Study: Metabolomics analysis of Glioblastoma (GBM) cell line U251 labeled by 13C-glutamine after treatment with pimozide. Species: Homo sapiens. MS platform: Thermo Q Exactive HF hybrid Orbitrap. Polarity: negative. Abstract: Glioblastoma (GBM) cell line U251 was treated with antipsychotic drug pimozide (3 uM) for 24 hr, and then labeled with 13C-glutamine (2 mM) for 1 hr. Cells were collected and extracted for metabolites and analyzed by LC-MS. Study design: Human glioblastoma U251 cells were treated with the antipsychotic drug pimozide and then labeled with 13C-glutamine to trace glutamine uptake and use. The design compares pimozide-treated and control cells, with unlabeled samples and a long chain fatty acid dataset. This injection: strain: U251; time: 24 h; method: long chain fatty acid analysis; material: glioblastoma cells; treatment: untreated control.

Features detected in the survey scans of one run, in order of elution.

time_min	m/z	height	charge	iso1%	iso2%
11.21	725.038	6.4e4	-	-	-
11.21	372.276	6.3e4	-	-	-
11.22	645.038	6.0e4	-	-	-
11.22	639.280	2.1e5	1	31	-
11.22	743.035	5.5e4	-	-	-
11.22	662.406	2.9e5	-	-	-
11.22	556.318	2.3e5	1	32	36
11.22	583.382	1.4e5	-	-	-
11.22	663.419	1.2e5	-	-	-
11.22	701.025	7.2e4	-	-	-
11.22	769.432	5.2e4	-	-	-
11.22	681.024	5.1e4	-	-	-
11.22	610.375	1.8e5	1	33	-
11.22	508.755	1.2e5	2	67	-
11.22	715.040	7.8e4	-	-	-
11.22	661.025	6.3e4	-	-	-
11.22	552.309	6.1e4	-	-	-
11.22	203.525	6.0e4	-	-	-
11.22	526.096	5.0e4	-	-	-
11.23	707.041	5.0e4	-	-	-
11.23	283.228	1.4e5	-	-	-
11.23	583.336	9.6e4	-	-	-
11.23	196.026	7.4e4	-	-	-
11.23	583.041	6.1e4	-	-	-
11.23	340.250	6.1e4	-	-	-
11.23	533.042	5.0e4	-	-	-
11.23	637.007	8.0e4	-	-	-
11.23	677.042	5.6e4	-	-	-
11.23	628.364	2.0e5	1	37	-
11.23	662.361	1.4e5	-	-	-
11.23	583.375	1.1e5	-	-	-
11.23	599.016	5.3e4	-	-	-
11.24	614.349	2.9e5	1	30	-
11.24	716.339	6.1e4	-	-	-
11.24	659.049	5.2e4	-	-	-
11.24	725.038	5.3e4	-	-	-
11.24	561.033	5.0e4	-	-	-
11.24	291.059	1.1e5	-	-	-
11.24	211.171	6.3e4	-	-	-
11.24	709.044	4.9e4	-	-	-
11.24	223.171	1.2e5	-	-	-
11.24	555.351	7.2e4	-	-	-
11.24	292.138	6.4e4	-	-	-
11.24	743.029	5.7e4	-	-	-
11.24	747.044	5.7e4	-	-	-
11.25	554.348	2.1e5	-	-	-
11.26	327.254	2.5e5	1	23	-
11.26	267.197	7.8e4	-	-	-
11.26	365.119	6.8e4	-	-	-
11.26	645.306	3.0e5	1	34	9
11.26	404.151	2.0e5	1	24	-
11.26	579.022	5.6e4	-	-	-
11.26	531.274	2.2e5	1	31	-
11.26	398.292	1.4e5	1	20	-
11.26	285.244	9.6e4	-	-	-
11.28	622.375	2.7e5	1	31	-
11.28	498.355	3.2e5	1	31	9
11.28	515.265	8.6e4	1	34	-
11.28	561.272	6.3e4	-	-	-
11.28	713.026	4.9e4	-	-	-
11.29	295.228	1.2e5	1	24	-
11.29	429.371	1.3e5	1	27	-
11.29	697.232	8.0e4	1	45	-
11.30	554.290	1.9e5	-	-	-
11.30	675.476	1.3e5	1	44	-
11.30	679.310	1.1e5	1	40	-
11.30	337.184	5.2e4	-	-	-
11.30	546.283	1.4e5	1	39	-
11.30	665.294	8.8e4	-	-	-
11.30	533.290	8.5e4	1	37	-
11.30	555.274	1.6e5	1	34	-
11.30	291.199	1.0e5	-	-	-
11.30	443.386	7.6e4	-	-	-
11.30	347.108	6.1e4	-	-	-
11.30	473.004	6.0e4	-	-	-
11.30	662.410	1.7e5	1	41	-
11.31	757.045	4.9e4	-	-	-
11.31	249.079	1.3e5	-	-	-
11.31	596.298	1.0e5	-	-	-
11.31	600.317	6.2e4	-	-	-
11.31	482.290	2.8e5	1	27	-
11.31	498.171	1.8e5	-	-	-
11.31	395.292	1.6e5	-	-	-
11.31	711.025	5.4e4	-	-	-
11.31	411.007	4.9e4	-	-	-
11.31	610.315	7.9e4	-	-	-
11.31	628.237	7.1e4	1	40	-
11.32	365.201	1.4e5	1	14	-
11.32	683.034	8.8e4	-	-	-
11.32	499.167	7.2e4	-	-	-
11.32	469.030	6.8e4	-	-	-
11.32	535.349	5.7e4	-	-	-
11.32	637.361	1.8e5	-	-	-
11.32	645.034	5.8e4	-	-	-
11.32	707.045	5.0e4	-	-	-
11.32	485.003	4.9e4	-	-	-
11.33	403.282	6.4e4	-	-	-
11.33	437.291	6.2e4	-	-	-
11.33	386.292	2.9e5	1	24	-
11.33	659.343	8.4e4	1	32	-
11.33	286.996	6.3e4	-	-	-
11.33	675.041	5.5e4	-	-	-
11.33	400.307	1.9e5	1	25	-
11.33	267.158	1.8e5	-	-	-
11.33	568.282	7.1e4	-	-	-
11.33	329.101	5.8e4	-	-	-
11.33	652.462	4.9e4	-	-	-
11.34	319.228	8.3e4	-	-	-
11.34	519.150	7.7e4	-	-	-
11.34	281.174	1.9e5	1	20	-
11.34	645.328	9.6e4	-	-	-
11.34	664.386	6.4e4	-	-	-
11.34	375.133	6.4e4	-	-	-
11.34	302.099	5.5e4	-	-	-
11.34	757.335	2.2e5	1	44	-
11.34	328.098	2.1e5	-	-	-
11.34	639.402	1.8e5	1	36	-
11.34	675.375	1.4e5	1	48	43
11.34	399.349	1.1e5	-	-	-
11.34	702.388	1.0e5	1	43	-
11.34	781.424	8.2e4	-	-	-
11.34	669.013	7.9e4	-	-	-
11.34	581.027	5.9e4	-	-	-
11.34	767.407	1.1e5	1	43	-
11.34	729.427	6.4e4	-	-	-
11.35	299.096	9.0e4	-	-	-
11.35	623.349	1.8e5	1	51	-
11.35	682.403	1.1e5	1	51	-
11.35	753.391	5.4e4	-	-	-
11.35	322.124	2.0e5	-	-	-
11.35	380.159	9.9e4	-	-	-
11.35	361.117	6.3e4	-	-	-
11.35	549.016	5.9e4	-	-	-
11.35	399.008	5.4e4	-	-	-
11.35	411.095	2.8e5	1	32	15
11.35	645.037	6.1e4	-	-	-
11.36	631.383	1.6e5	1	19	-
11.36	394.175	1.0e5	-	-	-
11.36	396.147	8.3e4	-	-	-
11.36	501.035	5.1e4	-	-	-
11.36	225.186	5.1e4	-	-	-
11.36	725.038	5.9e4	-	-	-
11.36	285.244	5.7e4	-	-	-
11.36	323.128	5.3e4	-	-	-
11.36	479.298	1.1e5	-	-	-
11.36	451.087	8.4e4	1	23	-
11.37	663.029	5.9e4	-	-	-
11.37	567.009	5.0e4	-	-	-
11.37	579.019	5.5e4	-	-	-
11.37	648.391	1.8e5	1	41	-
11.37	384.276	8.9e4	-	-	-
11.37	216.854	9.5e4	-	-	-
11.37	504.309	5.0e4	-	-	-
11.38	461.160	7.3e4	-	-	-
11.38	399.276	5.1e4	-	-	-
11.38	313.238	2.8e5	1	23	-
11.38	523.349	1.9e5	1	29	-
11.38	466.294	3.2e5	1	27	-
11.38	509.333	2.0e5	1	32	-
11.39	662.406	2.4e5	1	36	-
11.39	270.216	2.1e5	-	-	-
11.39	294.244	9.8e4	1	19	-
11.39	555.007	5.5e4	-	-	-
11.39	638.366	1.3e5	-	-	-
11.39	340.250	8.6e4	-	-	-
11.39	623.308	7.3e4	-	-	-
11.39	298.038	5.6e4	-	-	-
11.40	537.328	2.9e5	1	29	-
11.40	293.212	1.1e5	-	-	-
11.40	432.370	7.3e4	-	-	-
11.40	612.388	6.5e4	-	-	-
11.40	354.266	5.5e4	-	-	-
11.40	418.355	1.2e5	1	28	-
11.40	677.043	4.9e4	-	-	-
11.40	551.344	2.5e5	1	30	-
11.40	610.421	9.8e4	1	35	-
11.41	739.416	8.5e4	1	45	-
11.41	598.371	8.6e4	-	-	-
11.41	725.399	7.7e4	-	-	-
11.41	397.224	2.3e5	1	23	-
11.42	383.208	1.6e5	-	-	-
11.42	267.197	1.3e5	1	20	-
11.42	257.213	2.0e5	1	18	-
11.43	475.176	6.3e4	-	-	-
11.43	645.307	7.6e4	1	36	-
11.43	283.228	1.5e5	1	19	-
11.43	592.364	7.2e4	-	-	-
11.43	337.203	5.2e4	-	-	-
11.44	561.271	5.5e4	-	-	-
11.44	568.359	1.8e5	-	-	-
11.44	356.281	6.7e4	-	-	-
11.45	554.346	2.2e5	1	35	-
11.45	516.310	1.0e5	-	-	-
11.45	553.314	7.3e4	-	-	-
11.45	569.365	6.0e4	-	-	-
11.46	552.311	2.0e5	-	-	-
11.46	342.266	9.2e4	-	-	-
11.46	637.010	6.7e4	-	-	-
11.46	481.339	5.1e4	-	-	-
11.46	386.177	9.1e4	-	-	-
11.46	464.315	6.2e4	-	-	-
11.47	404.151	6.8e4	-	-	-
11.47	329.235	5.3e4	-	-	-
11.47	227.145	5.0e4	-	-	-
11.47	319.229	8.4e4	-	-	-
11.47	721.232	8.3e4	1	52	-
11.47	426.112	5.2e4	-	-	-
11.47	508.277	1.6e5	1	46	-
11.47	703.309	1.2e5	1	37	-
11.47	482.301	1.0e5	-	-	-
11.47	687.350	9.6e4	-	-	-
11.47	741.049	5.2e4	-	-	-
11.48	689.294	1.0e5	1	39	-
11.48	433.203	7.7e4	-	-	-
11.48	346.180	5.1e4	-	-	-
11.48	328.232	1.9e5	-	-	-
11.48	407.189	1.6e5	1	28	-
11.48	651.376	6.3e4	-	-	-
11.49	481.300	3.0e5	-	-	-
11.49	383.293	1.7e5	1	24	-
11.49	425.110	1.4e5	-	-	-
11.49	377.292	1.2e5	1	27	-
11.49	405.323	7.5e4	-	-	-
11.49	391.307	1.2e5	1	25	-
11.49	694.435	5.9e4	-	-	-
11.49	711.025	5.9e4	-	-	-
11.49	466.348	1.4e5	1	25	-
11.49	742.454	1.1e5	1	40	-
11.49	708.450	7.7e4	1	38	-
11.49	553.276	6.2e4	-	-	-
11.50	728.438	1.6e5	1	42	-
11.50	640.365	6.6e4	1	38	-
11.50	465.103	5.6e4	-	-	-
11.50	448.328	5.3e4	-	-	-
11.50	552.273	1.8e5	-	-	-
11.50	372.277	5.1e4	-	-	-
11.51	255.197	2.0e5	-	-	-
11.51	484.276	1.2e5	1	38	-
11.52	504.310	1.6e5	1	31	-
11.52	620.358	1.0e5	-	-	-
11.52	635.375	6.6e4	-	-	-
11.52	519.128	5.1e4	-	-	-
11.52	615.318	7.2e4	-	-	-
11.52	542.289	6.2e4	-	-	-
11.52	624.302	1.1e5	-	-	-
11.52	648.389	5.8e4	-	-	-
11.52	634.373	1.8e5	-	-	-
11.52	549.368	1.2e5	-	-	-
11.53	492.346	1.3e5	-	-	-
11.53	585.305	5.8e4	-	-	-
11.53	264.161	7.6e4	-	-	-
11.53	596.298	2.9e5	-	-	-
11.53	386.237	1.3e5	-	-	-
11.54	241.160	5.6e4	-	-	-
11.54	668.229	4.9e4	-	-	-
11.54	610.314	2.6e5	1	32	-
11.54	628.237	2.0e5	1	46	17
11.54	727.039	5.3e4	-	-	-
11.54	651.416	1.1e5	-	-	-
11.54	191.181	6.4e4	-	-	-
11.55	236.174	1.3e5	-	-	-
11.55	609.306	1.1e5	-	-	-
11.55	747.045	5.3e4	-	-	-
11.56	733.028	6.7e4	-	-	-
11.56	515.265	5.0e4	-	-	-
11.56	579.019	4.9e4	-	-	-
11.56	594.378	1.1e5	-	-	-
11.56	772.509	8.6e4	1	43	-
11.56	701.023	7.1e4	-	-	-
11.56	637.012	5.9e4	-	-	-
11.56	636.390	2.1e5	1	40	-
11.56	339.217	1.0e5	-	-	-
11.56	351.182	5.0e4	-	-	-
11.56	743.031	4.9e4	-	-	-
11.56	670.376	7.3e4	-	-	-
11.56	371.281	7.4e4	-	-	-
11.57	540.368	1.1e5	1	31	-
11.57	402.268	6.6e4	-	-	-
11.57	544.265	3.3e5	1	29	-
11.57	622.211	1.1e5	1	33	-
11.57	354.265	9.6e4	-	-	-
11.57	606.379	7.1e4	1	23	-
11.57	592.366	1.0e5	-	-	-
11.58	386.140	9.0e4	1	18	-
11.58	477.263	6.8e4	-	-	-
11.58	664.426	1.2e5	-	-	-
11.59	613.363	8.1e4	-	-	-
11.59	402.135	7.2e4	-	-	-
11.59	698.368	1.0e5	1	43	-
11.59	665.425	5.3e4	-	-	-
11.59	237.186	7.5e4	-	-	-
11.59	688.294	6.9e4	1	47	-
11.60	684.352	5.9e4	-	-	-
11.60	389.178	1.3e5	-	-	-
11.60	355.286	7.0e4	-	-	-
11.60	637.007	5.8e4	-	-	-
11.60	257.176	9.8e4	-	-	-
11.60	530.284	7.4e4	-	-	-
11.61	712.427	1.5e5	1	39	-
11.61	495.273	1.1e5	-	-	-
11.61	562.225	6.4e4	-	-	-
11.61	383.292	6.1e4	-	-	-
11.61	355.196	8.4e4	-	-	-
11.61	349.124	1.5e5	1	28	-
11.61	406.228	2.8e5	1	25	-
11.62	505.111	1.1e5	-	-	-
11.62	570.286	7.6e4	-	-	-
11.62	637.012	5.2e4	-	-	-
11.63	504.309	1.9e5	-	-	-
11.63	409.228	6.4e4	-	-	-
11.64	505.312	5.6e4	-	-	-
11.64	411.359	1.6e5	1	27	-
11.65	274.145	2.3e5	-	-	-
11.65	227.144	1.6e5	1	20	-
11.65	699.236	5.2e4	-	-	-
11.65	663.029	5.0e4	-	-	-
11.65	665.294	3.4e5	-	-	-
11.65	693.038	5.4e4	-	-	-
11.66	214.190	7.0e4	-	-	-
11.66	275.149	4.9e4	-	-	-
11.66	533.291	1.0e5	1	32	-
11.66	595.292	1.1e5	-	-	-
11.66	697.232	3.2e5	1	42	-
11.66	450.299	3.1e5	1	27	-
11.66	662.407	1.8e5	1	41	-
11.66	565.372	1.4e5	-	-	-
11.66	680.417	1.2e5	-	-	-
11.66	366.265	1.1e5	-	-	-
11.66	664.425	8.0e4	-	-	-
11.66	737.221	6.1e4	-	-	-
11.66	220.812	6.0e4	-	-	-
11.66	637.007	5.8e4	-	-	-
11.66	554.288	5.7e4	-	-	-
11.67	585.304	1.2e5	-	-	-
11.67	666.302	1.1e5	1	32	-
11.67	747.295	6.4e4	1	44	-
11.68	653.387	7.9e4	-	-	-
11.68	342.265	5.0e4	-	-	-
11.68	666.400	2.5e5	1	37	-
11.68	362.247	8.0e4	-	-	-
11.68	369.276	5.9e4	-	-	-
11.68	326.270	1.6e5	1	20	-
11.69	516.310	3.1e5	1	32	-
11.69	606.379	2.5e5	1	36	-
11.69	389.266	1.1e5	-	-	-
11.69	569.173	9.1e4	-	-	-
11.69	539.334	6.4e4	-	-	-
11.69	583.188	6.4e4	-	-	-
11.69	593.367	1.4e5	-	-	-
11.69	527.298	8.0e4	-	-	-
11.69	619.336	6.8e4	-	-	-
11.70	609.260	1.0e5	1	41	-
11.70	534.329	9.2e4	-	-	-
11.70	608.396	9.2e4	1	36	-
11.70	638.369	8.7e4	-	-	-
11.70	491.323	7.4e4	-	-	-
11.70	542.325	5.6e4	-	-	-
11.70	554.324	6.9e4	-	-	-
11.70	227.130	5.8e4	-	-	-
11.70	541.258	5.5e4	-	-	-
11.71	572.300	1.3e5	-	-	-
11.71	506.288	1.0e5	-	-	-
11.71	310.239	6.9e4	-	-	-
11.71	517.259	8.8e4	1	32	-
11.71	313.239	1.5e5	1	18	-
11.71	546.284	1.0e5	-	-	-
11.71	553.371	5.8e4	-	-	-
11.71	706.434	5.3e4	-	-	-
11.72	652.384	2.2e5	-	-	-
11.72	508.276	1.3e5	-	-	-
11.72	648.390	1.1e5	-	-	-
11.73	728.439	2.4e5	1	38	-
11.73	742.454	1.4e5	1	42	-
11.73	688.424	1.3e5	1	41	-
11.73	188.972	6.0e4	-	-	-
11.73	283.228	1.3e5	1	18	-
11.73	708.451	1.2e5	1	40	-
11.73	694.433	9.1e4	1	39	-
11.73	297.187	5.9e4	-	-	-
11.73	227.145	1.2e5	-	-	-
11.73	649.391	5.1e4	-	-	-
11.74	645.306	2.6e5	-	-	-
11.74	604.363	9.7e4	1	38	-
11.74	640.422	5.0e4	-	-	-
11.74	274.145	1.7e5	-	-	-
11.74	626.406	7.4e4	-	-	-
11.75	297.244	2.4e5	1	21	-
11.75	451.304	1.1e5	1	38	-
11.75	646.310	8.7e4	-	-	-
11.75	618.381	6.4e4	-	-	-
11.76	631.411	7.6e4	-	-	-
11.76	594.340	1.2e5	1	33	-
11.77	296.232	7.2e4	-	-	-
11.77	386.292	2.9e5	1	23	-
11.77	400.307	1.7e5	1	24	-
11.77	540.366	1.9e5	1	35	-
11.77	339.219	9.4e4	-	-	-
11.77	202.987	7.0e4	-	-	-
11.77	608.356	7.4e4	-	-	-
11.78	373.047	1.3e5	1	31	-
